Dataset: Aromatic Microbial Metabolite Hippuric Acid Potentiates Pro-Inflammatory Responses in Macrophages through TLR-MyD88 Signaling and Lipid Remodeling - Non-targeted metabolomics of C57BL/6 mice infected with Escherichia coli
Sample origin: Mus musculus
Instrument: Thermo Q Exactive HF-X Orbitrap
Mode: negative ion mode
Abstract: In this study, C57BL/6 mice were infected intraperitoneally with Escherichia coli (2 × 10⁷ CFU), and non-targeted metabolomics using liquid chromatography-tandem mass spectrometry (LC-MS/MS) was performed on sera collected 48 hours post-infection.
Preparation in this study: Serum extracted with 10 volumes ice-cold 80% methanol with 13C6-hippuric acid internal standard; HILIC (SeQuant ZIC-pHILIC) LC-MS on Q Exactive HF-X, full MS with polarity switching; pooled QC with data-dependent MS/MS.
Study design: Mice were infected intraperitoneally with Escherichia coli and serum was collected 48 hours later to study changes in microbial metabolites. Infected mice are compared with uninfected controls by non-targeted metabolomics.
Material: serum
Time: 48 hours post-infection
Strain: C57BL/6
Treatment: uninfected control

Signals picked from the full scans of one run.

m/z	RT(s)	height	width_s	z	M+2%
94.981	5	9.8e6	5	-	-
166.054	10	8.0e6	5	-	-
94.981	11	1.0e7	8	-	-
93.035	19	6.1e6	10	-	-
166.054	20	8.4e6	9	-	-
94.981	22	1.0e7	5	-	-
166.054	26	8.3e6	6	-	-
93.035	26	6.1e6	5	-	-
93.035	29	6.0e6	7	-	-
94.981	34	1.0e7	14	-	-
166.054	34	8.3e6	5	-	-
166.054	40	8.8e6	6	-	-
93.035	40	6.3e6	22	-	-
94.981	44	1.1e7	11	-	-
94.981	46	1.1e7	6	-	-
166.054	50	8.7e6	13	-	-
94.981	51	1.1e7	8	-	-
94.981	56	1.0e7	5	-	-
94.981	58	1.1e7	6	-	-
166.054	58	8.7e6	7	-	-
93.035	58	6.0e6	7	-	-
94.981	64	1.1e7	6	-	-
93.035	64	6.6e6	26	-	-
94.981	67	1.1e7	28	-	-
280.241	73	4.7e6	6	2	-
278.225	74	1.3e7	6	2	-
266.225	74	7.1e6	8	2	-
279.735	74	5.3e6	7	-	-
288.238	74	5.0e6	7	2	-
265.148	75	2.0e7	8	1	5
309.174	75	5.9e6	8	1	70
224.178	75	5.7e6	7	2	-
250.194	75	4.8e6	8	2	-
327.233	77	2.4e8	8	1	2
283.264	77	2.1e8	9	1	2
329.249	77	2.9e7	8	1	3
305.249	77	2.7e7	9	1	-
309.280	77	1.7e7	9	1	-
343.228	77	1.6e7	9	1	-
307.264	77	1.5e7	9	1	-
70.314	77	1.0e7	10	-	-
291.124	77	8.7e6	9	2	-
331.264	77	8.4e6	7	1	-
295.264	77	5.9e6	9	1	-
281.248	78	1.3e9	10	1	2
279.233	78	1.0e9	9	1	2
255.233	78	8.3e8	9	1	1
303.233	78	1.2e8	9	1	2
277.218	78	8.8e7	9	1	9
301.217	78	2.8e7	8	1	-
267.233	78	1.6e7	10	1	-
269.249	78	1.2e7	8	1	-
70.313	78	1.2e7	8	-	-
69.809	78	9.8e6	9	-	-
253.218	79	2.0e8	9	1	3
227.202	79	7.9e7	8	1	-
319.228	79	5.1e7	9	1	3
241.217	79	1.4e7	10	1	-
237.150	79	9.9e6	8	1	-
223.170	79	9.8e6	10	-	-
317.212	79	8.6e6	8	1	-
251.202	79	8.1e6	12	1	-
69.810	79	7.8e6	9	-	-
241.181	79	5.5e6	9	1	-
295.228	79	5.2e6	11	1	-
225.186	81	1.4e7	9	1	-
277.181	81	9.6e6	10	1	-
297.243	81	5.8e6	11	1	-
199.170	82	1.3e7	7	1	-
271.228	82	4.8e6	12	1	-
695.429	83	2.4e7	7	1	10
197.155	83	8.3e6	8	1	-
253.145	85	5.8e6	7	1	-
374.245	86	5.9e6	13	1	-
281.244	87	5.3e6	15	-	-
239.060	88	7.7e6	15	1	9
94.981	90	9.8e6	4	-	-
223.028	90	5.0e6	17	-	-
619.290	91	5.9e6	16	1	-
818.557	94	6.3e6	18	-	-
321.044	96	1.1e7	21	-	-
187.007	97	6.3e7	16	1	4
93.034	97	6.3e6	12	-	-
172.991	98	1.5e7	4	-	-
129.056	100	1.0e7	6	-	-
94.981	100	9.5e6	13	-	-
282.252	101	3.0e7	8	-	-
524.279	101	1.5e7	17	1	5
391.286	101	1.4e7	18	1	-
405.265	101	8.9e6	19	1	-
500.279	102	1.3e7	18	1	4
172.991	105	3.5e7	11	1	5
129.056	105	1.9e7	6	1	-
584.358	106	4.3e7	20	1	5
437.267	106	2.7e7	20	1	3
628.326	106	1.6e7	19	1	6
457.236	106	1.1e7	19	1	-
463.283	106	9.5e6	19	1	-
476.278	106	8.6e6	18	1	-
481.236	106	8.2e6	20	1	4
93.034	106	6.4e6	11	-	-
606.343	106	6.0e6	19	1	-
582.342	107	3.0e7	20	1	-
604.326	107	2.3e7	19	1	-
461.268	107	6.0e6	20	1	-
112.985	107	5.8e6	25	-	-
522.357	107	5.7e6	21	1	-
282.252	111	2.3e7	11	-	-
556.326	112	1.4e8	15	1	5
409.236	112	9.3e7	15	1	3
580.326	112	8.1e7	18	1	-
435.252	112	5.4e7	17	1	3
433.236	112	5.4e7	17	1	3
459.252	112	1.9e7	18	1	-
256.236	112	1.5e7	8	-	-
464.278	112	1.3e7	15	1	5
78.959	112	6.4e6	15	-	-
488.279	112	6.1e6	18	1	4
494.326	113	2.6e7	15	1	4
518.326	113	1.3e7	18	1	3
468.250	113	7.7e6	15	1	-
93.035	113	6.3e6	6	-	-
206.082	113	5.0e6	8	1	-
115.040	114	8.5e6	3	1	-
407.281	117	4.9e7	6	1	3
393.265	117	9.8e6	4	1	3
193.070	117	4.8e6	3	-	-
158.082	117	4.8e6	6	-	-
184.071	119	8.1e7	3	1	-
172.991	119	1.8e7	22	-	-
126.061	119	1.7e7	3	-	-
117.056	119	1.7e7	4	-	-
91.022	119	9.2e6	34	-	-
87.045	119	6.2e6	8	-	-
149.001	119	4.8e6	4	-	-
166.054	120	8.8e6	4	-	-
94.981	122	9.8e6	22	-	-
75.009	124	1.4e8	3	1	-
75.009	125	1.9e8	4	1	-
75.009	126	2.4e8	4	1	-
76.012	126	6.0e6	4	-	-
75.009	129	3.1e8	3	1	-
75.009	130	3.5e8	4	-	-
75.009	132	3.8e8	7	1	-
93.035	136	6.0e6	8	-	-
76.012	139	9.5e6	9	-	-
75.009	140	3.9e8	6	1	1
187.007	140	1.1e7	8	-	-
75.009	144	3.9e8	16	1	-
76.012	144	9.2e6	4	-	-
94.981	145	1.0e7	4	-	-
187.007	149	1.2e7	6	-	-
75.009	151	2.9e8	7	-	-
93.034	151	7.4e6	13	-	-
91.022	153	6.9e6	8	-	-
126.061	155	1.4e7	6	-	-
75.009	157	2.8e8	4	1	-
94.981	157	1.3e7	11	-	-
93.034	157	8.9e6	4	1	-
117.056	157	7.8e6	8	-	-
91.022	157	6.6e6	25	-	-
75.009	160	2.4e8	7	1	-
126.061	160	4.0e7	4	-	-
112.985	160	6.5e6	8	-	-
556.326	162	5.3e7	41	1	5
580.326	162	3.1e7	46	1	-
192.067	162	2.2e7	12	1	-
435.252	162	2.1e7	44	1	3
94.981	162	1.2e7	4	-	-
494.326	162	9.7e6	40	1	-
604.326	162	8.0e6	47	1	-
409.236	163	3.8e7	40	1	3
433.236	163	2.1e7	42	1	-
183.068	163	9.5e6	3	-	-
459.252	163	8.2e6	41	1	-
121.029	163	7.6e6	6	1	-
87.045	163	7.1e6	7	1	-
129.056	163	5.7e6	19	-	-
518.325	163	5.0e6	34	1	-
184.071	164	3.8e8	4	1	-
178.051	164	9.5e7	4	1	-
126.061	164	7.4e7	3	1	-
407.280	164	7.2e7	4	1	4
144.066	164	2.8e7	4	-	-
393.265	164	1.7e7	4	1	-
140.081	164	1.7e7	4	-	-
117.056	164	1.4e7	6	1	-
121.041	164	1.4e7	4	-	-
176.039	164	8.6e6	4	-	-
212.002	166	2.3e8	3	1	4
103.040	166	7.2e7	4	1	-
188.072	166	7.1e7	3	1	-
202.051	166	6.5e7	3	1	-
251.129	166	4.3e7	4	1	-
245.093	166	2.2e7	4	1	-
221.074	166	1.6e7	4	2	-
295.119	166	1.1e7	4	-	-
443.156	166	5.7e6	4	-	-
75.009	167	1.8e8	9	1	-
125.036	167	2.8e7	3	1	-
87.009	168	1.7e7	3	-	-
94.981	168	1.1e7	6	-	-
160.070	168	5.9e6	7	2	-
212.002	169	5.9e8	8	1	1
151.051	170	7.4e6	7	1	-
87.009	172	2.5e8	4	1	1
87.009	174	2.5e8	4	1	1
88.012	174	9.3e6	9	-	-
87.009	176	2.3e8	6	1	1
75.009	176	1.3e8	6	-	-
166.054	176	5.7e6	32	-	-
204.066	177	1.0e7	4	1	-
94.981	178	1.3e7	16	-	-
91.022	178	4.9e6	4	-	-
87.009	179	1.9e8	9	-	-
75.009	179	1.1e8	4	1	-
283.082	180	9.4e6	3	-	-
75.009	182	1.1e8	4	-	-
255.233	182	9.9e6	16	-	-
75.009	183	9.9e7	9	1	-
283.082	185	2.4e7	10	1	1
93.035	185	6.8e6	9	-	-
75.009	186	1.0e8	7	1	-
87.009	188	4.1e7	4	-	-
179.035	188	8.5e6	7	1	-
75.009	190	8.7e7	10	-	-
87.009	190	4.3e7	27	-	-
103.040	190	1.5e7	4	-	-
166.054	190	6.6e6	7	-	-
218.103	195	1.3e7	7	-	-
166.018	195	8.4e6	4	-	-
103.040	196	5.3e7	3	1	-
89.024	196	8.4e6	4	-	-
75.009	197	7.2e7	4	-	-
111.020	198	1.9e7	12	1	-
94.981	198	1.4e7	40	-	-
166.054	198	8.0e6	9	-	-
93.034	198	6.8e6	62	-	-
219.175	198	4.8e6	8	-	-
75.009	199	6.6e7	6	-	-
218.103	199	1.6e7	12	1	1
166.018	199	1.3e7	11	-	-
89.024	202	2.7e8	4	-	-
89.024	204	3.7e8	4	-	-
103.040	204	9.0e7	6	1	1
89.024	206	6.9e8	7	-	-
103.040	206	9.4e7	7	1	-
201.058	206	7.4e6	11	1	-
89.024	207	7.6e8	6	-	-
91.028	208	7.1e6	6	-	-
89.024	209	1.1e9	4	-	-
89.024	210	1.2e9	6	-	-
89.031	213	6.5e6	12	-	-
89.017	213	5.0e6	4	-	-
89.024	215	2.0e9	9	1	-
89.024	217	2.1e9	6	1	-
126.905	218	6.8e6	11	-	-
89.031	219	7.7e6	8	-	-
89.024	223	2.6e9	7	1	1
89.026	225	2.4e7	9	1	4
89.028	225	5.1e6	9	-	-
186.045	226	2.2e7	18	1	25
89.024	227	2.3e9	4	1	1
187.042	227	9.2e7	24	1	1
221.012	227	6.4e6	3	-	-
89.024	229	2.8e9	10	-	-
181.051	230	1.6e7	11	1	-
94.981	235	1.4e7	6	-	-
89.024	236	8.4e8	8	1	-
87.009	238	1.3e7	12	-	-
94.981	241	1.5e7	4	-	-
103.040	242	2.2e7	4	-	-
89.024	243	4.5e8	7	-	-
166.054	246	9.7e6	48	-	-
87.009	248	9.7e6	7	-	-
166.054	252	9.7e6	6	-	-
89.024	253	3.6e8	9	1	-
281.249	253	9.8e6	21	1	2
255.233	253	9.8e6	35	-	-
279.233	253	7.2e6	16	1	-
94.981	255	1.5e7	15	-	-
112.052	255	6.7e6	12	1	-
87.009	255	6.2e6	18	-	-
89.024	256	3.4e8	8	-	-
94.981	263	1.6e7	15	-	-
91.040	263	1.4e7	13	-	-
166.054	263	9.9e6	15	-	-
187.042	263	4.9e6	4	-	-
89.024	264	3.0e8	4	-	-
93.035	264	6.9e6	25	-	-
89.024	269	2.9e8	6	-	-
91.040	269	1.3e7	7	1	-
135.066	270	1.8e7	9	1	-
89.024	271	3.1e8	13	-	-
135.066	273	1.8e7	8	1	1
166.054	273	9.5e6	7	-	-
187.042	274	1.6e7	4	1	-
89.024	275	2.6e8	9	-	-
94.981	275	1.6e7	7	-	-
128.035	275	9.0e6	6	-	-
89.025	281	6.2e6	6	-	-
166.054	282	8.7e6	12	-	-
124.991	282	5.3e6	4	-	-
89.024	283	2.3e8	3	-	-
128.035	283	2.5e7	8	1	-
111.020	283	1.1e7	10	1	-
89.024	287	2.3e8	8	-	-
243.062	287	1.2e7	21	1	1
124.991	288	1.9e7	6	-	-
103.015	288	1.7e7	6	-	-
128.035	290	3.3e7	10	-	-
166.054	290	8.8e6	6	-	-
89.024	294	1.8e8	7	-	-
128.035	294	3.4e7	8	1	1
94.981	294	1.7e7	19	-	-
103.015	296	3.0e7	3	1	1
124.991	296	2.5e7	9	-	-
166.054	296	9.5e6	7	-	-
89.024	298	1.6e8	4	-	-
128.035	298	3.0e7	4	-	-
103.015	298	2.9e7	15	1	1
135.031	299	8.8e6	8	-	-
89.024	300	1.4e8	4	-	-
166.054	303	9.3e6	6	-	-
89.024	305	1.2e8	19	-	-
124.991	307	2.3e7	18	-	-
94.981	307	1.6e7	7	-	-
75.009	307	5.5e6	8	-	-
94.981	311	1.6e7	11	-	-
93.035	311	6.4e6	20	-	-
128.035	316	2.9e7	17	-	-
75.009	316	6.7e6	9	1	-
94.981	318	1.5e7	4	-	-
166.054	320	1.1e7	8	-	-
75.009	320	6.7e6	15	-	-
94.981	323	1.6e7	6	-	-
93.035	325	6.4e6	9	-	-
164.072	328	4.8e7	18	1	-
89.024	328	3.7e7	4	1	-
166.054	330	1.1e7	5	-	-
128.035	332	2.5e7	14	-	-
94.981	332	1.6e7	6	-	-
174.099	332	8.5e6	24	-	-
93.035	332	6.0e6	6	-	-
89.024	336	3.4e7	8	-	-
94.981	338	1.5e7	15	-	-
89.024	339	2.8e7	8	-	-
93.035	345	5.8e6	15	-	-
89.024	346	2.7e7	18	-	-
166.054	346	1.1e7	7	-	-
78.919	346	5.7e6	5	-	-
80.917	350	1.5e7	9	-	-
130.087	350	5.2e6	5	-	-
78.919	352	1.3e7	6	-	-
128.035	353	5.7e6	12	-	-
93.035	353	5.5e6	6	-	-
130.087	355	2.1e7	6	-	-
80.917	355	1.9e7	7	-	-
78.919	355	1.6e7	6	-	-
78.919	357	1.9e7	6	-	-
80.917	359	2.5e7	9	-	-
93.035	359	5.6e6	9	-	-
130.087	360	4.3e7	6	-	-
80.917	360	2.3e7	4	-	-
78.919	360	2.0e7	3	-	-
142.917	360	9.6e6	11	1	-
140.919	360	8.8e6	11	-	-
178.072	360	6.7e6	13	1	-
94.981	362	1.5e7	6	-	-
80.917	363	2.7e7	4	-	-
78.919	363	2.3e7	4	-	-
140.919	363	9.6e6	17	1	105
89.024	364	3.0e7	6	-	-
80.917	365	2.6e7	3	-	-
93.035	366	5.5e6	16	-	-
130.087	368	6.4e7	15	1	-
89.024	368	3.2e7	8	-	-
78.919	368	2.3e7	7	-	-
219.176	368	4.8e6	114	-	-
80.917	369	2.7e7	10	-	-
137.104	369	6.9e6	26	-	-
89.024	370	2.9e7	6	-	-
94.981	370	1.6e7	10	-	-
78.919	371	2.2e7	3	-	-
142.917	371	9.8e6	16	-	-
89.024	372	3.2e7	9	-	-
94.981	372	1.6e7	4	-	-
151.026	373	1.6e7	6	-	-
78.919	374	1.9e7	6	-	-
166.054	377	1.1e7	20	-	-
232.950	377	5.0e6	7	-	-
130.087	378	4.4e7	15	-	-
80.917	379	1.9e7	7	-	-
94.981	379	1.7e7	10	-	-
78.919	379	1.6e7	3	-	-
130.087	384	4.4e7	4	-	-
94.981	384	1.8e7	6	-	-
78.919	384	1.4e7	11	-	-
163.061	385	3.6e7	6	-	-
80.917	385	2.1e7	22	-	-
